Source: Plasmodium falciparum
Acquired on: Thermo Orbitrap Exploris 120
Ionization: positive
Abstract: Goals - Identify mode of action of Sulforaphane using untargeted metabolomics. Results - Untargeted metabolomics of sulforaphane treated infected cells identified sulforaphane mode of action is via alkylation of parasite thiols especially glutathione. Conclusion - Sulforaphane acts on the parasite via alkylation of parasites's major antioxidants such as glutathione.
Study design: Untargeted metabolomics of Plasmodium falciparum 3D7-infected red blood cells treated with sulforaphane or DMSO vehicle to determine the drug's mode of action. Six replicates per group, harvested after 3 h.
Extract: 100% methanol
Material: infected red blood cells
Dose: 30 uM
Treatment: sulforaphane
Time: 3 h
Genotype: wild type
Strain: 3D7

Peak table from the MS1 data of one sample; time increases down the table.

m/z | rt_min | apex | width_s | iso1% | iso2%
239.114 | 6.94 | 2.3e5 | 18 | - | -
704.523 | 6.94 | 2.2e5 | 20 | - | -
245.096 | 6.99 | 2.7e5 | 14 | - | -
340.272 | 7.02 | 4.2e5 | 37 | - | -
453.316 | 7.02 | 2.2e5 | 6 | - | -
199.217 | 7.03 | 5.9e5 | 78 | - | -
251.070 | 7.05 | 6.4e5 | 17 | - | -
227.168 | 7.05 | 3.7e5 | 54 | - | -
613.182 | 7.05 | 2.6e5 | 89 | - | -
236.190 | 7.05 | 2.5e5 | 27 | - | -
677.836 | 7.05 | 2.3e5 | 18 | - | -
680.478 | 7.05 | 2.2e5 | 51 | - | -
328.139 | 7.06 | 2.4e5 | 15 | - | -
303.153 | 7.09 | 1.0e6 | 23 | - | -
513.238 | 7.11 | 3.7e5 | 24 | - | -
340.246 | 7.13 | 5.8e5 | 14 | 37 | -
727.842 | 7.13 | 5.1e5 | 15 | - | -
212.088 | 7.13 | 5.1e5 | 14 | - | -
212.100 | 7.13 | 4.7e5 | 26 | - | -
612.557 | 7.13 | 4.5e5 | 76 | - | -
86.060 | 7.13 | 2.9e5 | 111 | - | -
462.851 | 7.14 | 1.2e6 | 38 | - | -
501.267 | 7.16 | 1.3e6 | 16 | 24 | -
235.689 | 7.16 | 8.1e5 | 49 | - | -
300.059 | 7.16 | 5.9e5 | 13 | - | -
361.140 | 7.16 | 4.0e5 | 12 | - | -
428.276 | 7.16 | 3.2e5 | 47 | - | -
144.982 | 7.17 | 2.0e6 | 97 | - | -
462.349 | 7.19 | 2.0e6 | 43 | - | -
727.341 | 7.19 | 5.3e5 | 19 | 45 | -
416.241 | 7.19 | 2.4e5 | 12 | - | -
212.104 | 7.19 | 2.3e5 | 26 | - | -
625.323 | 7.20 | 8.7e5 | 16 | 35 | -
72.044 | 7.20 | 2.5e5 | 40 | - | -
146.081 | 7.20 | 2.5e5 | 65 | - | -
136.079 | 7.20 | 2.5e5 | 14 | - | -
99.055 | 7.22 | 2.7e5 | 42 | - | -
423.183 | 7.23 | 8.9e5 | 64 | 16 | -
585.267 | 7.23 | 4.8e5 | 16 | 72 | -
415.238 | 7.25 | 1.5e6 | 16 | - | -
301.051 | 7.25 | 7.7e5 | 12 | - | -
679.550 | 7.25 | 5.1e5 | 25 | - | -
212.102 | 7.25 | 4.3e5 | 62 | - | -
215.175 | 7.25 | 4.3e5 | 46 | - | -
277.199 | 7.25 | 3.2e5 | 43 | - | -
210.197 | 7.25 | 2.7e5 | 75 | - | -
768.595 | 7.25 | 2.5e5 | 9 | - | -
104.071 | 7.26 | 1.5e6 | 101 | - | -
213.095 | 7.26 | 3.7e5 | 45 | - | -
288.093 | 7.28 | 5.5e5 | 93 | - | -
463.352 | 7.28 | 4.3e5 | 15 | - | -
212.090 | 7.28 | 4.0e5 | 7 | - | -
375.240 | 7.29 | 6.7e5 | 26 | - | -
625.237 | 7.29 | 3.1e5 | 21 | - | -
227.655 | 7.29 | 2.6e5 | 16 | - | -
250.051 | 7.31 | 2.7e5 | 40 | - | -
234.077 | 7.34 | 7.3e5 | 50 | - | -
136.062 | 7.35 | 1.7e6 | 12 | - | -
395.215 | 7.35 | 7.9e5 | 17 | - | -
340.273 | 7.35 | 5.1e5 | 32 | - | -
190.107 | 7.35 | 4.0e5 | 68 | - | -
578.274 | 7.35 | 3.2e5 | 82 | - | -
119.052 | 7.35 | 2.8e5 | 79 | - | -
245.150 | 7.35 | 2.3e5 | 36 | - | -
462.317 | 7.35 | 2.3e5 | 15 | - | -
340.249 | 7.37 | 3.3e5 | 9 | - | -
355.223 | 7.38 | 5.4e5 | 32 | - | -
652.333 | 7.38 | 2.7e5 | 10 | - | -
227.170 | 7.38 | 2.5e5 | 19 | - | -
308.091 | 7.38 | 2.4e5 | 38 | - | -
396.219 | 7.40 | 2.5e5 | 10 | - | -
374.161 | 7.41 | 3.2e5 | 12 | - | -
187.126 | 7.41 | 2.6e5 | 78 | - | -
180.031 | 7.43 | 1.4e6 | 109 | - | -
349.767 | 7.43 | 1.3e6 | 28 | - | -
298.151 | 7.43 | 6.9e5 | 15 | - | -
307.212 | 7.43 | 3.1e5 | 39 | - | -
162.076 | 7.43 | 2.9e5 | 20 | - | -
212.121 | 7.44 | 2.2e6 | 13 | 23 | -
423.235 | 7.44 | 1.7e6 | 15 | 22 | -
112.087 | 7.44 | 1.4e6 | 90 | - | -
418.291 | 7.44 | 1.4e6 | 30 | - | -
95.060 | 7.44 | 1.2e6 | 97 | - | -
150.112 | 7.44 | 1.0e6 | 12 | - | -
113.107 | 7.44 | 9.0e5 | 104 | - | -
255.145 | 7.44 | 8.2e5 | 20 | - | -
194.085 | 7.44 | 7.3e5 | 68 | - | -
128.071 | 7.44 | 6.8e5 | 73 | - | -
89.071 | 7.44 | 5.9e5 | 91 | - | -
175.108 | 7.44 | 5.7e5 | 18 | - | -
212.089 | 7.44 | 4.3e5 | 25 | - | -
679.462 | 7.44 | 2.8e5 | 61 | - | -
326.182 | 7.44 | 2.6e5 | 17 | - | -
213.178 | 7.46 | 5.0e5 | 5 | - | -
554.285 | 7.46 | 4.5e5 | 18 | - | -
207.124 | 7.46 | 4.1e5 | 114 | - | -
350.268 | 7.48 | 3.6e5 | 25 | - | -
697.522 | 7.49 | 1.6e6 | 31 | - | -
413.207 | 7.49 | 9.7e5 | 14 | - | -
237.196 | 7.49 | 5.5e5 | 69 | - | -
